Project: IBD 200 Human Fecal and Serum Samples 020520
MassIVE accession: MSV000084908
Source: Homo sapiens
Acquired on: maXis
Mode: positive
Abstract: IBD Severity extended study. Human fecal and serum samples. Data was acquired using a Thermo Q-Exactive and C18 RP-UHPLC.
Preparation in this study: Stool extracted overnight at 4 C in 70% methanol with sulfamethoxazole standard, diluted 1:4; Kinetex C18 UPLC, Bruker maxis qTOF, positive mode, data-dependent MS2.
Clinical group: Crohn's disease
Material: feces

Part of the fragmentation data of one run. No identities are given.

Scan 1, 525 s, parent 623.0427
(226.9520,45); (291.9370,49); (331.9458,54); (351.9581,46); (393.9673,101); (413.9802,131); (415.9662,106); (455.9894,176); (475.9949,108); (477.9882,334); (478.9909,46); (540.0065,1000); (541.0086,123); (558.0137,293); (559.0223,51)

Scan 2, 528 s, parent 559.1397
(123.0398,43); (216.9236,51); (226.9484,29); (253.1076,22); (443.2266,19); (557.4128,21); (559.1322,1000)

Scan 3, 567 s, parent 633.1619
(123.0386,264); (158.9627,548); (165.0547,402); (193.0829,318); (195.1037,347); (216.9193,255); (226.9539,1000); (281.1001,301); (289.0616,243); (295.1492,322); (461.4005,251); (598.3921,259); (630.3115,247); (631.4219,343); (631.4887,398)

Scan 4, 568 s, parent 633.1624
(90.9738,571); (123.0389,927); (133.0890,303); (153.0529,372); (181.0824,268); (197.0774,329); (223.0949,385); (226.9523,1000); (295.1562,273); (631.4943,299)

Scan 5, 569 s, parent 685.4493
(123.0405,1000); (158.9663,374); (175.0290,410); (181.0855,410); (197.0774,807); (216.9226,591); (221.1163,427); (226.9496,480); (237.1121,521); (251.1230,404); (253.1042,474); (265.1825,369); (267.1302,333); (269.1353,369); (325.1339,374); (349.1978,333)

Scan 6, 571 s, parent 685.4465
(80.9462,74); (137.0562,53); (179.0687,76); (181.0883,82); (184.8893,56); (216.9240,156); (221.1187,63); (223.0945,100); (226.9508,73); (237.1092,67); (251.0902,57); (253.1038,53); (269.1096,51); (295.1501,94); (307.1481,50); (309.1306,76); (309.1693,60); (310.8302,59); (325.1623,48); (371.1467,54); (392.2589,60); (478.8438,52); (685.4372,1000)

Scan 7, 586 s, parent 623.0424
(121.0618,36); (123.0451,57); (138.0645,44); (179.1043,51); (193.0857,45); (197.0782,48); (211.0931,64); (226.9561,55); (237.1039,37); (254.9289,51); (267.1177,38); (288.9339,39); (289.9431,39); (291.9363,51); (295.1518,46); (329.9625,41); (331.9536,66); (351.9557,49); (353.9543,38); (393.9681,147); (394.9504,41); (395.9724,44); (413.9787,77); (415.9698,153); (455.9889,157); (457.9829,37); (475.9932,150); (477.9875,407); (478.9897,63); (540.0064,1000); (541.0074,116); (558.0189,334); (619.4312,40); (621.4202,41)

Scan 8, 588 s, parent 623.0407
(90.9776,69); (123.0408,77); (137.0552,53); (200.9538,47); (216.9225,103); (223.0991,50); (226.9514,98); (237.1045,49); (269.9403,46); (289.9386,83); (331.9467,60); (333.9480,83); (347.2657,55); (351.9641,85); (383.2024,46); (393.9684,128); (413.9747,148); (415.9672,100); (417.3748,48); (455.9882,86); (457.9880,135); (475.9895,173); (477.9908,341); (478.9827,53); (540.0052,1000); (541.0065,128); (558.0143,386); (560.0236,47); (619.4872,57)

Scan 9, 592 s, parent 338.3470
(69.0695,1000); (71.0843,246); (72.0807,203); (79.0541,304); (81.0692,629); (83.0852,927); (85.1033,140); (86.0610,233); (86.0968,100); (88.0751,101); (91.0532,153); (93.0690,548); (94.0728,117); (95.0846,953); (97.0639,232); (97.0997,658); (98.1011,99); (100.0748,528); (105.0697,137); (107.0842,826); (109.1012,547); (111.0800,471); (111.1154,281); (114.0901,310); (121.1007,428); (123.1151,149); (125.0967,202); (128.1054,169); (135.1156,420); (139.1114,187); (142.1207,145); (149.1319,356); (153.1264,107); (163.1503,157); (303.3044,176); (321.3098,97)

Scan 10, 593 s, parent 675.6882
(83.0842,36); (95.0843,34); (97.1012,50); (109.0999,42); (111.1171,58); (114.0917,66); (123.1156,33); (125.1302,51); (135.1157,58); (149.1307,37); (170.1512,40); (198.1838,47); (200.9512,30); (226.9529,35); (233.2250,30); (254.2517,34); (268.2654,41); (303.3036,124); (304.3008,42); (321.3147,227); (322.3206,79); (338.3416,1000); (339.3440,323)

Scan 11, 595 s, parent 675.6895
(83.0863,44); (97.1000,35); (111.1166,64); (125.0961,31); (125.1320,31); (137.1293,31); (142.1245,31); (149.1322,34); (177.1633,37); (200.9506,33); (216.9198,33); (221.2246,31); (303.3033,134); (304.3063,53); (321.3144,249); (322.3180,59); (338.3407,1000); (339.3440,293)

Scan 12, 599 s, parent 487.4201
(80.9466,366); (83.0594,350); (90.9747,690); (123.0377,495); (158.9630,1000); (181.0848,402); (184.8861,428); (197.0752,392); (209.0769,546); (223.0922,397); (242.8456,613); (265.1381,381); (267.1158,397); (284.8155,294); (305.1810,309); (311.1571,428); (485.3694,474)

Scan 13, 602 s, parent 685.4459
(123.0393,134); (137.0581,82); (147.0498,50); (158.9640,85); (175.0408,52); (195.0984,90); (197.0803,137); (216.9208,200); (218.9198,71); (226.9579,200); (237.1085,77); (267.1209,77); (279.1205,107); (284.9023,59); (293.0979,51); (325.1627,59); (327.1336,70); (337.1632,52); (363.1815,69); (685.4389,1000)

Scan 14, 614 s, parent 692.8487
(123.0385,252); (155.0625,267); (216.9237,500); (226.9502,568); (293.1344,229); (295.1129,214); (352.8965,304); (355.1400,241); (355.1764,233); (362.9220,278); (369.1941,357); (401.1766,252); (420.8863,1000); (422.8831,282); (488.8080,256); (533.2385,214); (650.9732,218); (689.5553,304); (690.3004,267); (690.5098,218); (691.3367,372)

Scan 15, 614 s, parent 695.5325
(80.9465,33); (99.0445,27); (121.0607,38); (123.0397,56); (158.9621,45); (177.0842,32); (181.0854,27); (193.0852,33); (207.0998,36); (216.9255,106); (226.9499,250); (227.9584,29); (244.8432,29); (267.1232,39); (295.1532,28); (311.1483,31); (327.1479,29); (337.1624,33); (352.7995,50); (352.8856,33); (360.3251,53); (362.9327,33); (367.1731,34); (377.1111,28); (395.2606,29); (693.3502,34); (693.4515,32); (693.4978,48); (695.5245,1000)

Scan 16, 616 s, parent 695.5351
(123.0418,433); (151.0384,258); (153.0502,301); (158.9666,199); (184.8882,176); (195.0948,181); (200.9516,287); (209.0785,157); (209.1143,274); (216.9231,681); (218.9167,168); (226.9509,1000); (249.1102,154); (251.1241,306); (352.7982,176); (352.8946,269); (420.8756,215); (693.3686,152); (693.5058,409)

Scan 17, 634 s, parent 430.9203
(90.9751,860); (123.0397,110); (158.9624,1000); (159.9670,76); (163.1114,60); (164.0689,66); (175.0393,58); (193.0821,64); (197.0778,118); (206.0934,55); (211.0938,69); (226.9499,957); (252.8723,59); (283.1223,86); (295.1198,83); (365.1567,85); (367.2078,66); (375.2041,65); (429.1732,64); (429.2147,73); (429.2829,103); (429.3174,113)

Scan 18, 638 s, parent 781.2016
(123.0406,400); (153.0508,185); (164.0777,200); (179.0704,360); (200.9513,191); (216.9227,1000); (221.1149,225); (226.9477,619); (237.1066,416); (271.1137,191); (295.1468,376); (309.1646,215); (342.8697,271); (365.1882,203); (373.1971,182); (410.8571,249); (412.8493,274); (413.1815,182); (719.5221,206); (720.5469,237); (721.5457,188); (779.3965,212)

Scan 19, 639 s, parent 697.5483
(87.9760,49); (123.0391,55); (137.0571,53); (147.0013,45); (151.0716,47); (158.9613,87); (175.0316,56); (181.0834,122); (191.0276,50); (193.0788,86); (197.0779,83); (200.9473,45); (216.9195,120); (218.9159,92); (223.0993,47); (226.9515,259); (237.1098,122); (275.1600,52); (277.1342,50); (293.1441,48); (298.9706,98); (310.1721,53); (311.1516,49); (323.1439,61); (323.2618,77); (327.1362,47); (342.8620,45); (351.1746,61); (354.8836,83); (365.1524,48); (369.1862,47); (409.2157,59); (453.2194,56); (695.3582,62); (695.5246,367); (697.5399,1000)

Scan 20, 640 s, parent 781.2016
(90.9740,229); (103.0123,268); (122.0334,239); (154.0592,243); (158.9662,289); (163.0738,232); (164.0792,421); (216.9216,682); (226.9513,1000); (237.1086,239); (239.1323,275); (253.1039,207); (295.1494,214); (309.1280,239); (325.1189,232); (336.9195,207); (337.1601,239); (372.9705,239); (375.1385,207); (410.8589,368); (437.2082,282); (465.2356,254); (719.5312,354); (779.4022,286); (779.5266,414)

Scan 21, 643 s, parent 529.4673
(90.9751,619); (123.0396,237); (137.0568,385); (158.9625,1000); (165.0512,153); (190.9219,222); (191.0255,146); (193.0822,251); (195.0984,177); (200.9494,497); (208.1319,146); (209.0756,282); (238.9875,175); (271.1130,194); (283.1132,139); (325.1580,256); (353.1575,146); (527.4486,220)

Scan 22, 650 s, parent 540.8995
(123.0426,220); (137.0566,126); (153.0568,95); (158.9652,74); (164.0786,71); (165.0873,74); (181.0840,140); (193.0833,64); (195.0952,122); (197.0781,106); (200.9516,1000); (208.8908,116); (216.9196,63); (218.9182,87); (226.9507,108); (235.1276,184); (237.1065,302); (237.1379,71); (277.1353,100); (279.1208,89); (281.0973,63); (282.2804,167); (283.1140,91); (293.1361,75); (295.1510,142); (309.1279,79); (336.9291,144); (349.1656,69); (351.1686,103); (397.2006,67); (464.2481,83); (471.3604,71); (481.2427,130); (538.2551,72); (539.2788,255); (539.3315,177)

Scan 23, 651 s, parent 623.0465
(90.9749,318); (123.0405,98); (149.1355,117); (158.9633,216); (179.1046,176); (197.0755,104); (200.9479,220); (209.0797,157); (211.0905,96); (216.9203,703); (226.9520,1000); (249.0830,90); (251.1242,94); (252.8703,102); (254.1085,87); (265.1095,87); (279.1118,91); (283.1130,114); (289.9377,85); (308.9420,95); (311.9495,90); (317.0839,91); (342.8675,95); (353.1663,96); (353.9564,83); (389.3426,92); (393.9700,156); (413.9664,123); (415.9705,201); (455.9877,145); (475.9990,153); (477.9873,397); (540.0041,808); (541.0018,187); (558.0106,294); (621.4222,121)

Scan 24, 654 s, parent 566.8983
(90.9757,83); (123.0408,199); (137.0564,124); (158.9648,181); (163.0728,79); (179.0694,53); (193.0760,46); (200.9507,83); (211.0911,51); (216.9196,58); (218.9147,61); (226.9506,1000); (227.9638,55); (228.9533,68); (237.1098,64); (243.9364,59); (261.0641,45); (267.1233,46); (295.1519,47); (296.1547,50); (296.8664,42); (299.3194,50); (307.1515,101); (311.1516,60); (331.0550,43); (362.9272,115); (365.1461,44); (367.0929,45); (375.2483,57); (430.9073,114); (497.2599,53); (499.2592,47); (565.2847,151)

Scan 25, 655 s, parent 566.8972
(123.0419,40); (137.0579,40); (138.0653,46); (151.0717,39); (158.9641,245); (163.0716,78); (181.0808,88); (191.0644,40); (195.1006,38); (211.0928,43); (221.1131,44); (223.0916,47); (226.9511,1000); (235.1194,46); (237.1048,95); (251.0938,38); (277.1395,62); (294.9375,63); (295.1133,71); (296.9872,50); (315.1563,46); (325.1190,42); (337.1241,54); (362.9267,173); (363.9308,40); (379.1714,37); (391.2161,37); (433.2200,37); (441.2101,46); (465.2413,47); (475.3692,42); (481.2478,48); (564.3639,53); (565.2505,38); (565.3022,143)

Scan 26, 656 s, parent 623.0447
(123.0398,176); (181.0867,89); (200.9515,254); (205.0416,72); (211.0925,71); (216.9203,272); (218.9239,101); (219.0921,86); (226.9498,1000); (237.1097,176); (251.2026,66); (253.1056,96); (263.0941,66); (267.1165,73); (295.1509,152); (307.1186,77); (325.1630,136); (337.1617,91); (352.8984,220); (362.9221,114); (379.1750,89); (420.8860,183); (435.1955,71); (540.0095,85); (619.4067,67); (621.3169,231); (621.3760,136)

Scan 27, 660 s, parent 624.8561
(90.9764,52); (123.0401,58); (158.9644,43); (216.9176,40); (226.9501,105); (293.1383,48); (393.9721,30); (455.9861,58); (475.9908,43); (477.9859,59); (540.0053,110); (558.0173,73); (622.0301,1000); (623.0312,188)

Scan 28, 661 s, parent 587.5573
(90.9753,367); (97.0674,247); (123.0427,332); (132.9886,179); (135.0369,210); (137.0575,179); (158.9636,721); (177.0898,185); (179.0637,235); (181.0807,244); (190.9273,197); (193.0842,257); (194.0860,191); (197.0773,404); (200.9500,793); (205.1196,179); (216.9224,1000); (226.9483,655); (251.1188,423); (311.1434,194); (316.8672,201); (361.2297,216); (385.1789,273); (585.2990,197); (585.4821,263)

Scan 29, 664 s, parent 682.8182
(137.0543,216); (158.9639,211); (179.0669,172); (195.1013,166); (200.9465,253); (209.0789,235); (216.9212,673); (226.9513,1000); (237.1091,303); (251.1207,174); (253.1399,195); (254.1135,158); (259.1305,158); (295.1503,161); (307.1443,166); (323.1440,303); (342.8714,343); (352.9037,309); (353.1592,193); (354.8905,267); (361.1217,193); (363.1719,182); (365.1519,219); (367.1749,272); (391.1808,187); (410.8592,467); (417.2500,161); (420.8898,517); (425.2223,201); (430.9146,198); (547.1866,158); (679.3025,153); (679.3397,166); (680.3533,185)

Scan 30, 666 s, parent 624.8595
(158.9633,62); (200.9507,56); (216.9221,125); (226.9511,147); (477.9885,34); (540.0135,97); (558.0119,47); (622.0277,1000); (623.0302,176)

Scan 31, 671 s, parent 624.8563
(123.0399,41); (158.9617,32); (216.9217,94); (218.9200,50); (226.9494,192); (237.1079,34); (393.9691,37); (477.9901,36); (540.0040,114); (558.0209,48); (622.0284,1000); (623.0279,182)

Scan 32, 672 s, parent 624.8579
(123.0416,75); (137.0586,37); (158.9639,62); (209.0786,44); (216.9218,64); (226.9529,109); (393.9703,40); (413.9759,32); (475.9972,52); (477.9828,54); (540.0074,197); (558.0167,46); (622.0289,1000); (623.0318,245)

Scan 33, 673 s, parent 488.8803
(80.9461,66); (90.9764,288); (123.0391,108); (137.0565,107); (158.9627,476); (181.0858,81); (197.0768,79); (200.9557,61); (209.0737,73); (210.0811,98); (216.9216,718); (218.9178,228); (226.9502,1000); (249.1029,57); (267.1232,90); (283.1158,72); (295.1106,62); (295.1510,54); (352.8987,97); (353.1643,72); (357.1432,57); (402.3221,65); (431.2141,71); (487.2216,59); (487.3052,86); (487.3698,105)

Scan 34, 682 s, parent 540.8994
(83.0602,49); (111.0053,47); (123.0402,168); (137.0591,50); (153.0523,46); (158.9615,44); (163.0694,44); (177.0880,73); (181.0830,135); (193.0802,63); (195.0991,76); (200.9503,1000); (206.8897,48); (216.9232,167); (218.9216,49); (223.0918,44); (226.9493,196); (235.1327,100); (237.1095,168); (239.0883,46); (251.1240,151); (253.1031,86); (253.1367,91); (292.0128,42); (293.1318,73); (293.1764,51); (321.1344,44); (336.9235,85); (337.1994,52); (404.9167,47); (411.1960,59); (538.2541,66); (539.2797,188)

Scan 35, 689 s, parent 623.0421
(80.9432,96); (82.9473,161); (90.9762,322); (123.0398,185); (158.9630,325); (159.9650,107); (163.0716,137); (175.0350,145); (177.0832,111); (191.0284,161); (193.0867,125); (200.9529,226); (216.9226,601); (221.1158,96); (223.0892,116); (226.9503,981); (237.1078,130); (253.1036,140); (265.1433,113); (277.1444,122); (283.1151,127); (319.2209,102); (331.9548,155); (351.1765,114); (352.8926,187); (353.9569,133); (415.9757,161); (455.9818,151); (457.9830,99); (475.9912,104); (477.9879,301); (540.0017,770); (555.2693,127); (558.0181,420); (621.4162,163); (623.0328,1000)

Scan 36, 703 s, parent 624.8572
(90.9759,48); (123.0401,35); (158.9642,39); (216.9230,91); (226.9509,140); (237.1081,34); (477.9921,44); (540.0056,108); (622.0289,1000); (623.0305,188)

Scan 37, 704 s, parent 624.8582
(90.9754,39); (123.0418,41); (137.0573,34); (158.9626,101); (216.9222,101); (218.9187,36); (226.9501,145); (237.1043,33); (251.1278,36); (477.9876,60); (540.0074,104); (622.0294,1000); (623.0330,170)

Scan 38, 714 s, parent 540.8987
(123.0407,223); (123.0802,51); (163.0708,65); (193.0817,61); (195.0932,90); (197.0797,79); (200.9519,1000); (205.0414,65); (209.0776,97); (211.0929,103); (216.9232,129); (218.9186,79); (226.9495,135); (227.9510,47); (235.1351,53); (237.1108,192); (251.1237,74); (253.1090,77); (256.2646,95); (263.1265,89); (268.9554,62); (277.1377,61); (283.2592,56); (295.1541,86); (307.1517,63); (311.1455,56); (336.9257,320); (351.1794,70); (365.1852,53); (404.9111,73); (409.2284,106); (473.2215,52); (537.2991,65); (538.2397,92); (538.2839,96); (539.2808,246)

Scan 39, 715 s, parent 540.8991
(64.9780,40); (80.9497,41); (123.0402,113); (158.9652,59); (165.0857,47); (179.0645,51); (181.0851,126); (197.0748,76); (200.9510,1000); (206.8926,44); (209.0777,43); (216.9216,97); (222.0881,40); (226.9480,128); (233.1125,62); (237.1070,80); (251.1235,98); (253.1032,123); (268.9384,51); (277.1421,55); (290.1288,41); (293.1406,46); (295.1417,67); (297.1235,54); (336.9224,199); (339.1404,43); (369.1332,39); (404.9115,44); (410.2179,43); (470.2418,50); (537.2363,47); (538.2493,58); (538.3136,60); (538.3544,57); (539.2523,96); (539.2862,163)

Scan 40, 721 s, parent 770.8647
(80.9470,50); (123.0379,100); (158.9637,228); (179.0681,58); (193.0859,71); (198.0824,53); (200.9511,53); (211.0908,89); (216.9224,224); (218.9231,67); (226.9502,1000); (237.1098,70); (239.1263,56); (253.1028,73); (261.1476,48); (267.1202,74); (279.1180,60); (284.9131,53); (293.1353,61); (300.8919,83); (325.1674,55); (352.8966,92); (362.9218,249); (365.1888,60); (411.1977,55); (430.9077,167); (439.1949,73); (443.2161,47); (507.2286,54); (707.5941,64); (709.6337,56); (767.4296,66); (767.7386,83)
